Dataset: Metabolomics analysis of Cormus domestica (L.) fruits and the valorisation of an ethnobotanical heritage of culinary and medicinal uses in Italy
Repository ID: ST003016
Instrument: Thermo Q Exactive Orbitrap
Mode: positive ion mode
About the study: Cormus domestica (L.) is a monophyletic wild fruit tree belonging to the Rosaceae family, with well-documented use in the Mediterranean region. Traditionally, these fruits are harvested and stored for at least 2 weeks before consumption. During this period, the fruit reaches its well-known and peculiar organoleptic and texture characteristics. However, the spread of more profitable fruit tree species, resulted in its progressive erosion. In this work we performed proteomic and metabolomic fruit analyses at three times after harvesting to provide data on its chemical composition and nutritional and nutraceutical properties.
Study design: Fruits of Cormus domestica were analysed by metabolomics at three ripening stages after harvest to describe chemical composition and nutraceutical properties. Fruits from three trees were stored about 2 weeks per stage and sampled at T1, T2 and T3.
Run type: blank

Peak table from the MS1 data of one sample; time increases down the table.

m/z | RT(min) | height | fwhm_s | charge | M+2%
372.3187 | 12.14 | 3.8e5 | 2 | - | -
372.8813 | 12.14 | 3.3e5 | 4 | - | -
388.3416 | 12.14 | 2.6e5 | 2 | - | -
131.0013 | 12.15 | 3.8e5 | 8 | - | -
523.5999 | 12.15 | 3.6e5 | 5 | - | -
136.9693 | 12.15 | 3.2e5 | 5 | - | -
142.0836 | 12.16 | 3.4e5 | 3 | - | -
197.1281 | 12.17 | 3.7e5 | 11 | - | -
241.1043 | 12.17 | 3.6e5 | 6 | - | -
440.8686 | 12.17 | 3.4e5 | 14 | - | -
123.0915 | 12.17 | 3.1e5 | 4 | - | -
104.0704 | 12.17 | 2.7e5 | 3 | - | -
758.2209 | 12.18 | 7.7e5 | 2 | 1 | 50
814.6966 | 12.18 | 7.5e5 | 13 | - | -
162.0298 | 12.18 | 3.5e5 | 5 | - | -
172.0940 | 12.18 | 3.5e5 | 10 | - | -
204.9567 | 12.19 | 1.7e6 | 111 | - | -
225.1455 | 12.19 | 3.7e5 | 13 | - | -
351.2500 | 12.19 | 3.6e5 | 7 | - | -
173.0357 | 12.19 | 2.9e5 | 2 | - | -
571.4328 | 12.20 | 4.0e5 | 1 | - | -
253.1406 | 12.20 | 1.5e6 | 128 | - | -
185.0417 | 12.20 | 4.3e5 | 93 | - | -
311.1824 | 12.20 | 4.2e5 | 26 | - | -
372.3185 | 12.20 | 3.6e5 | 5 | - | -
501.3753 | 12.20 | 3.6e5 | 3 | - | -
101.0031 | 12.20 | 3.2e5 | 4 | - | -
285.1307 | 12.20 | 3.1e5 | 3 | - | -
249.1094 | 12.20 | 3.0e5 | 6 | - | -
176.9223 | 12.21 | 7.2e5 | 109 | - | -
136.1118 | 12.21 | 6.0e5 | 97 | - | -
137.0571 | 12.21 | 3.4e5 | 2 | - | -
187.0936 | 12.21 | 3.4e5 | 5 | - | -
337.1981 | 12.21 | 2.9e5 | 2 | - | -
569.4529 | 12.21 | 1.0e6 | 2 | 1 | -
442.3003 | 12.21 | 4.7e5 | 46 | - | -
140.0680 | 12.21 | 4.5e5 | 35 | - | -
133.0396 | 12.21 | 4.5e5 | 2 | - | -
241.1042 | 12.21 | 3.5e5 | 2 | - | -
179.1036 | 12.21 | 3.1e5 | 4 | - | -
159.9670 | 12.22 | 3.8e5 | 15 | - | -
128.0680 | 12.22 | 3.6e5 | 4 | - | -
104.0704 | 12.22 | 3.6e5 | 2 | - | -
243.2871 | 12.22 | 3.2e5 | 3 | - | -
157.0018 | 12.22 | 3.1e5 | 3 | - | -
252.9604 | 12.22 | 3.0e5 | 5 | - | -
132.1017 | 12.22 | 4.0e5 | 17 | - | -
87.0829 | 12.22 | 3.7e5 | 12 | - | -
381.2607 | 12.22 | 3.5e5 | 11 | - | -
295.1513 | 12.23 | 4.1e5 | 20 | - | -
133.9724 | 12.23 | 3.5e5 | 8 | - | -
211.1437 | 12.23 | 3.5e5 | 3 | - | -
257.1355 | 12.23 | 3.3e5 | 6 | - | -
149.0183 | 12.23 | 6.7e5 | 2 | - | -
118.0860 | 12.23 | 4.6e5 | 19 | - | -
133.0395 | 12.23 | 4.4e5 | 1 | - | -
142.0836 | 12.23 | 3.4e5 | 7 | - | -
100.0755 | 12.23 | 3.3e5 | 10 | - | -
413.3015 | 12.23 | 2.9e5 | 3 | - | -
333.0483 | 12.24 | 3.5e5 | 9 | - | -
832.8206 | 12.24 | 3.5e5 | 6 | - | -
338.1664 | 12.24 | 3.0e5 | 3 | - | -
90.0912 | 12.24 | 3.4e5 | 15 | - | -
349.2344 | 12.24 | 3.2e5 | 3 | - | -
395.2763 | 12.24 | 2.8e5 | 2 | - | -
213.1092 | 12.25 | 6.6e5 | 63 | - | -
125.0958 | 12.25 | 3.7e5 | 10 | - | -
281.1356 | 12.25 | 3.5e5 | 5 | - | -
207.0014 | 12.25 | 3.4e5 | 3 | - | -
255.1198 | 12.26 | 5.1e5 | 117 | - | -
413.3225 | 12.26 | 3.9e5 | 4 | - | -
155.0675 | 12.26 | 3.9e5 | 12 | - | -
284.2945 | 12.26 | 3.8e5 | 3 | - | -
802.6963 | 12.26 | 3.1e5 | 4 | - | -
172.1331 | 12.26 | 2.8e5 | 3 | - | -
210.9054 | 12.26 | 3.8e5 | 15 | - | -
109.1010 | 12.26 | 3.5e5 | 4 | - | -
269.2473 | 12.26 | 3.1e5 | 2 | - | -
162.9914 | 12.27 | 1.3e6 | 7 | - | -
251.1249 | 12.27 | 5.1e5 | 119 | - | -
283.2629 | 12.27 | 4.2e5 | 8 | - | -
121.9825 | 12.27 | 3.9e5 | 5 | - | -
100.9582 | 12.27 | 3.5e5 | 5 | - | -
337.2706 | 12.27 | 3.3e5 | 3 | - | -
162.0298 | 12.27 | 3.2e5 | 4 | - | -
128.1431 | 12.27 | 9.6e5 | 106 | - | -
173.0356 | 12.27 | 3.3e5 | 8 | - | -
517.3700 | 12.27 | 3.2e5 | 7 | - | -
149.0071 | 12.28 | 2.0e6 | 15 | - | -
171.0624 | 12.28 | 5.4e5 | 108 | - | -
241.1043 | 12.28 | 3.8e5 | 5 | - | -
135.9996 | 12.28 | 3.5e5 | 9 | - | -
116.9815 | 12.28 | 8.2e5 | 6 | - | -
116.9900 | 12.28 | 5.8e5 | 6 | - | -
153.0700 | 12.28 | 3.5e5 | 5 | - | -
321.2395 | 12.28 | 3.4e5 | 4 | - | -
315.8864 | 12.28 | 3.1e5 | 2 | - | -
187.0934 | 12.28 | 3.0e5 | 1 | - | -
149.0182 | 12.29 | 8.6e5 | 12 | - | -
305.1568 | 12.29 | 7.7e5 | 118 | - | -
495.3801 | 12.29 | 7.1e5 | 3 | - | -
123.0500 | 12.29 | 3.6e5 | 15 | - | -
196.0136 | 12.29 | 3.5e5 | 4 | - | -
141.0908 | 12.29 | 3.5e5 | 3 | - | -
442.8451 | 12.29 | 3.3e5 | 7 | - | -
584.8368 | 12.29 | 3.0e5 | 3 | - | -
414.8676 | 12.29 | 2.9e5 | 3 | - | -
628.8582 | 12.29 | 9.9e5 | 92 | - | -
622.8413 | 12.29 | 4.2e5 | 19 | - | -
476.9061 | 12.29 | 3.5e5 | 7 | - | -
157.0017 | 12.29 | 3.2e5 | 2 | - | -
116.0705 | 12.29 | 3.2e5 | 2 | - | -
193.9955 | 12.29 | 3.2e5 | 3 | - | -
262.9921 | 12.29 | 3.0e5 | 3 | - | -
149.0229 | 12.30 | 1.8e6 | 14 | - | -
516.8493 | 12.30 | 4.5e5 | 18 | - | -
180.9090 | 12.30 | 3.6e5 | 3 | - | -
851.7086 | 12.30 | 5.1e5 | 17 | - | -
121.0526 | 12.30 | 3.5e5 | 2 | - | -
372.3186 | 12.30 | 3.4e5 | 2 | - | -
498.3997 | 12.30 | 2.7e5 | 2 | - | -
213.1457 | 12.31 | 1.9e6 | 123 | - | -
140.9956 | 12.31 | 4.1e5 | 19 | - | -
243.2871 | 12.31 | 3.5e5 | 19 | - | -
158.0866 | 12.31 | 3.5e5 | 7 | - | -
284.9097 | 12.31 | 3.4e5 | 6 | - | -
159.0156 | 12.31 | 4.6e5 | 46 | - | -
361.2343 | 12.31 | 3.9e5 | 10 | - | -
227.0885 | 12.31 | 2.7e5 | 2 | - | -
852.7119 | 12.32 | 3.5e5 | 3 | - | -
128.0680 | 12.32 | 3.3e5 | 5 | - | -
283.1512 | 12.32 | 4.2e5 | 10 | - | -
302.8595 | 12.32 | 3.5e5 | 4 | - | -
297.2398 | 12.32 | 3.4e5 | 3 | - | -
172.9875 | 12.33 | 1.1e6 | 117 | - | -
193.1308 | 12.33 | 4.0e5 | 12 | - | -
337.2707 | 12.33 | 3.6e5 | 10 | - | -
285.1305 | 12.33 | 2.9e5 | 3 | - | -
696.8458 | 12.33 | 7.3e5 | 73 | - | -
155.0315 | 12.34 | 3.7e5 | 2 | - | -
135.9996 | 12.34 | 3.4e5 | 5 | - | -
227.9693 | 12.34 | 3.3e5 | 5 | - | -
193.1193 | 12.34 | 3.1e5 | 4 | - | -
284.2946 | 12.34 | 2.8e5 | 2 | - | -
431.9165 | 12.34 | 2.7e5 | 3 | - | -
353.1450 | 12.34 | 9.8e5 | 112 | - | -
369.2971 | 12.34 | 4.0e5 | 5 | - | -
909.7793 | 12.34 | 3.8e5 | 5 | - | -
149.9716 | 12.34 | 3.7e5 | 4 | - | -
249.1842 | 12.35 | 4.6e5 | 118 | - | -
517.3699 | 12.35 | 2.8e5 | 3 | - | -
164.9464 | 12.36 | 4.0e5 | 17 | - | -
142.0836 | 12.36 | 3.7e5 | 8 | - | -
289.1770 | 12.36 | 3.1e5 | 3 | - | -
413.3009 | 12.36 | 3.0e5 | 2 | - | -
162.9914 | 12.37 | 1.3e6 | 29 | - | -
389.3964 | 12.37 | 2.9e5 | 3 | - | -
123.0500 | 12.37 | 3.3e5 | 6 | - | -
856.7414 | 12.37 | 3.1e5 | 2 | - | -
179.1036 | 12.37 | 3.0e5 | 5 | - | -
419.3146 | 12.38 | 4.1e5 | 11 | - | -
104.0704 | 12.38 | 4.0e5 | 9 | - | -
101.0595 | 12.38 | 4.0e5 | 13 | - | -
241.1042 | 12.38 | 3.6e5 | 3 | - | -
269.1720 | 12.38 | 3.6e5 | 24 | - | -
155.1065 | 12.38 | 3.4e5 | 3 | - | -
149.0229 | 12.38 | 1.7e6 | 5 | - | -
167.0675 | 12.38 | 4.6e5 | 46 | - | -
802.6962 | 12.38 | 4.5e5 | 9 | - | -
211.1298 | 12.38 | 4.1e5 | 33 | - | -
639.4948 | 12.38 | 4.1e5 | 4 | - | -
100.0755 | 12.38 | 3.6e5 | 3 | - | -
162.0298 | 12.38 | 3.2e5 | 5 | - | -
146.0809 | 12.39 | 3.5e5 | 3 | - | -
283.2629 | 12.39 | 4.0e5 | 5 | - | -
118.0860 | 12.39 | 3.9e5 | 6 | - | -
144.1380 | 12.39 | 3.9e5 | 12 | - | -
314.9307 | 12.40 | 3.4e5 | 14 | - | -
301.0750 | 12.40 | 8.2e5 | 62 | - | -
111.0204 | 12.40 | 4.9e5 | 119 | - | -
372.3185 | 12.40 | 3.6e5 | 13 | - | -
148.9739 | 12.40 | 2.9e5 | 3 | - | -
205.0861 | 12.41 | 4.3e5 | 25 | - | -
252.9603 | 12.41 | 4.2e5 | 11 | - | -
334.9143 | 12.41 | 3.2e5 | 2 | - | -
111.0802 | 12.41 | 2.9e5 | 2 | - | -
107.9666 | 12.41 | 2.9e5 | 3 | - | -
387.0564 | 12.41 | 8.4e5 | 106 | - | -
273.1669 | 12.41 | 5.0e5 | 105 | - | -
214.9170 | 12.41 | 4.1e5 | 9 | - | -
180.9090 | 12.41 | 3.9e5 | 17 | - | -
197.1281 | 12.41 | 3.8e5 | 16 | - | -
204.9690 | 12.41 | 2.7e5 | 4 | - | -
235.9096 | 12.42 | 5.8e5 | 62 | - | -
297.2400 | 12.42 | 4.0e5 | 6 | - | -
262.9159 | 12.42 | 3.7e5 | 2 | - | -
361.2343 | 12.42 | 3.7e5 | 15 | - | -
517.3700 | 12.42 | 3.6e5 | 4 | - | -
123.0915 | 12.42 | 3.3e5 | 2 | - | -
149.9717 | 12.42 | 3.8e5 | 3 | - | -
